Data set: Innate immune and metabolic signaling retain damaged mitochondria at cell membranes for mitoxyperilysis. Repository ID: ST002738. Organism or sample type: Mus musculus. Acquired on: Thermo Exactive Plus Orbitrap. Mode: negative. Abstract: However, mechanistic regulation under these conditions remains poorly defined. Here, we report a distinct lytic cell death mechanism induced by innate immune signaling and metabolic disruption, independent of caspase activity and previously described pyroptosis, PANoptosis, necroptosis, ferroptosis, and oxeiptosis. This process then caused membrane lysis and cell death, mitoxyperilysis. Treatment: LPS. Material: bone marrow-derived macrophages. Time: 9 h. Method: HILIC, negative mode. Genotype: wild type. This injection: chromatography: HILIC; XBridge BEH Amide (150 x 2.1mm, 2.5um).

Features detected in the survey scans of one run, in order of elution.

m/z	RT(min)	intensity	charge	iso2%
136.9912	5.60	2.2e5	-	-
112.9880	5.60	1.6e5	-	-
135.9450	5.60	1.6e5	-	-
168.9892	5.60	1.6e5	-	-
265.1475	5.60	1.3e5	-	-
143.9912	5.60	9.9e4	-	-
139.9751	5.60	9.4e4	-	-
134.8662	5.60	8.0e4	-	-
151.0401	5.60	8.0e4	-	-
101.0606	5.60	7.9e4	-	-
273.6284	5.60	7.6e4	-	-
297.0014	5.60	5.6e4	-	-
98.9490	5.60	5.2e4	-	-
61.9822	5.60	4.3e4	-	-
123.9020	5.64	4.3e5	-	-
125.9003	5.64	2.7e5	-	-
125.8990	5.64	2.0e5	-	-
300.0390	5.64	1.7e5	-	-
268.9365	5.64	6.8e4	-	-
658.3112	5.64	6.3e4	-	-
239.0144	5.64	6.0e4	-	-
293.1787	5.64	5.7e4	-	-
61.9928	5.64	4.4e4	-	-
82.9539	5.64	4.4e4	-	-
187.0418	5.68	4.9e4	-	-
158.9390	5.68	3.7e4	-	-
124.9880	5.72	1.0e5	-	-
119.9469	5.72	6.0e4	-	-
235.9784	5.72	4.2e4	-	-
137.9667	5.72	4.2e4	-	-
298.9742	5.76	5.1e4	-	-
136.8914	5.80	4.0e4	-	-
158.8708	5.80	3.7e4	-	-
231.9433	5.80	3.7e4	-	-
146.9659	5.84	7.3e5	-	-
63.9921	5.84	3.3e5	-	-
161.9134	5.84	1.2e5	-	-
61.9750	5.84	3.8e4	-	-
180.0335	5.88	5.4e4	-	-
167.8514	5.97	2.3e5	-	-
165.8943	5.97	2.2e5	-	-
163.8964	5.97	2.1e5	-	-
62.9848	5.97	1.0e5	-	-
171.8476	5.97	8.1e4	-	-
315.9736	5.97	6.8e4	-	-
178.8439	5.97	6.6e4	-	-
232.9251	5.97	6.6e4	-	-
180.8419	5.97	6.3e4	-	-
230.9271	5.97	6.1e4	-	-
61.9928	5.97	4.6e4	-	-
158.8449	5.97	4.3e4	-	-
313.9758	5.97	3.7e4	-	-
114.9363	6.01	8.2e5	-	-
169.8495	6.01	3.7e5	-	-
116.9344	6.01	3.6e5	-	-
160.8429	6.01	1.2e5	-	-
182.8247	6.01	1.1e5	-	-
180.8268	6.01	5.6e4	-	-
162.8408	6.01	5.5e4	-	-
184.8227	6.01	4.1e4	-	-
222.7646	6.01	3.7e4	-	-
116.0433	6.13	4.6e4	-	-
167.0382	6.17	9.4e4	-	-
133.9916	6.17	9.0e4	-	-
388.2525	6.17	4.3e4	-	-
119.9760	6.33	1.3e5	-	-
71.0498	6.37	4.2e4	-	-
215.0512	6.50	8.7e4	-	-
152.9862	6.54	2.8e5	-	-
132.8678	6.54	6.2e4	-	-
61.9929	6.58	4.8e4	-	-
156.9963	6.58	4.0e4	-	-
281.0276	6.62	8.9e5	1	-
256.2360	6.62	8.1e4	1	-
79.9570	6.62	4.9e4	-	-
211.0222	6.62	4.1e4	-	-
233.0274	6.62	4.1e4	-	-
61.9928	6.62	3.7e4	-	-
192.9890	6.66	6.6e4	-	-
61.9828	6.78	4.1e4	-	-
189.0179	6.90	5.5e4	-	-
207.9531	6.90	4.1e4	-	-
140.9862	6.95	2.5e5	-	-
157.1232	6.95	1.5e5	1	-
153.9815	7.03	2.6e5	-	-
79.9570	7.03	4.2e4	-	-
288.9913	7.07	3.7e5	-	-
351.0330	7.07	1.0e5	1	-
171.1390	7.07	7.8e4	1	-
185.1181	7.07	7.6e4	-	-
163.8963	7.15	1.9e5	-	-
143.1076	7.15	5.3e4	-	-
229.0384	7.19	1.7e5	-	-
230.9271	7.19	1.4e5	-	-
197.0487	7.19	1.1e5	-	-
80.8970	7.19	4.9e4	-	-
126.9358	7.23	2.5e5	-	-
82.9457	7.23	2.4e5	-	-
165.8942	7.23	2.3e5	-	-
128.9329	7.23	1.9e5	-	-
84.9429	7.23	1.7e5	-	-
78.9367	7.23	8.6e4	-	-
80.9355	7.23	8.5e4	-	-
78.9110	7.23	7.5e4	-	-
226.7608	7.23	4.4e4	-	-
76.9938	7.23	4.1e4	-	-
160.8429	7.27	9.3e5	-	-
169.8495	7.27	8.7e5	-	-
184.8226	7.27	7.5e5	-	-
167.8514	7.27	5.4e5	-	-
162.8408	7.27	4.0e5	-	-
158.8449	7.27	3.7e5	-	-
177.8694	7.27	2.8e5	-	-
222.7645	7.27	2.1e5	-	-
224.7623	7.27	1.8e5	-	-
185.0123	7.27	1.1e5	-	-
165.0225	7.27	1.0e5	-	-
284.7325	7.27	8.0e4	-	-
80.9083	7.27	7.4e4	-	-
250.7657	7.27	7.3e4	-	-
303.6806	7.27	6.9e4	-	-
179.8441	7.27	5.9e4	-	-
301.6827	7.27	5.2e4	-	-
198.7985	7.27	4.9e4	-	-
80.9368	7.27	4.7e4	-	-
82.9913	7.27	4.7e4	-	-
317.9715	7.27	4.6e4	-	-
252.7635	7.27	4.3e4	-	-
78.9081	7.27	4.3e4	-	-
80.9048	7.27	4.3e4	-	-
180.8268	7.31	7.7e5	-	-
180.8419	7.31	6.7e5	-	-
178.8440	7.31	5.6e5	-	-
171.8475	7.31	3.0e5	-	-
179.8673	7.31	1.6e5	-	-
175.8714	7.31	1.4e5	-	-
248.7674	7.31	1.1e5	-	-
315.9737	7.31	9.5e4	-	-
220.7665	7.31	9.3e4	-	-
313.9757	7.31	6.6e4	-	-
286.7306	7.31	6.6e4	-	-
274.8217	7.31	5.8e4	-	-
276.8194	7.31	5.4e4	-	-
226.8815	7.31	4.4e4	-	-
218.8957	7.31	4.0e4	-	-
80.8975	7.35	1.0e5	-	-
78.9001	7.35	8.5e4	-	-
78.9370	7.35	8.3e4	-	-
181.8421	7.35	4.9e4	-	-
80.9249	7.35	4.7e4	-	-
246.7695	7.35	3.7e4	-	-
232.9251	7.39	1.4e5	-	-
273.1267	7.39	3.7e4	-	-
773.5372	7.43	2.9e5	1	-
194.0126	7.43	9.2e4	-	-
167.0018	7.43	9.2e4	-	-
143.1077	7.43	8.4e4	-	-
158.9389	7.43	6.3e4	-	-
216.9810	7.47	2.8e5	1	-
159.0661	7.47	1.3e5	-	-
745.5042	7.47	5.4e4	1	-
178.8153	7.47	5.2e4	-	-
176.8171	7.47	4.4e4	-	-
747.5203	7.51	8.3e4	1	-
79.9568	7.55	6.0e4	-	-
170.9967	7.59	2.0e5	-	-
281.0591	7.59	9.1e4	2	-
146.9658	7.63	1.7e5	-	-
71.0134	7.63	5.8e4	-	-
179.0713	7.63	3.8e4	-	-
255.2326	7.67	4.5e5	1	-
143.0713	7.67	2.0e5	-	-
314.0251	7.67	1.2e5	2	-
163.0401	7.67	1.2e5	-	-
112.9855	7.67	9.0e4	-	-
115.0764	7.67	8.1e4	-	-
242.4967	7.67	5.7e4	-	-
124.9800	7.67	4.3e4	-	-
173.0454	7.67	4.1e4	-	-
99.9256	7.67	3.9e4	-	-
371.0593	7.67	3.7e4	-	-
135.9709	7.71	9.9e5	-	-
269.1308	7.71	5.9e5	-	-
169.0870	7.71	4.4e5	1	-
283.2639	7.71	3.3e5	-	-
171.1026	7.71	1.9e5	-	-
131.0712	7.71	4.4e4	-	-
91.0552	7.71	4.3e4	-	-
239.0592	7.75	1.7e5	1	-
143.0348	7.75	1.1e5	-	-
137.0276	7.75	1.0e5	-	-
127.8973	7.75	8.0e4	-	-
60.0167	7.75	7.5e4	-	-
78.9856	7.75	6.2e4	-	-
138.9706	7.75	5.3e4	-	-
267.0903	7.75	5.2e4	-	-
136.8629	7.75	4.9e4	-	-
88.9701	7.75	4.3e4	-	-
139.0070	7.75	4.3e4	-	-
180.0336	7.75	4.3e4	-	-
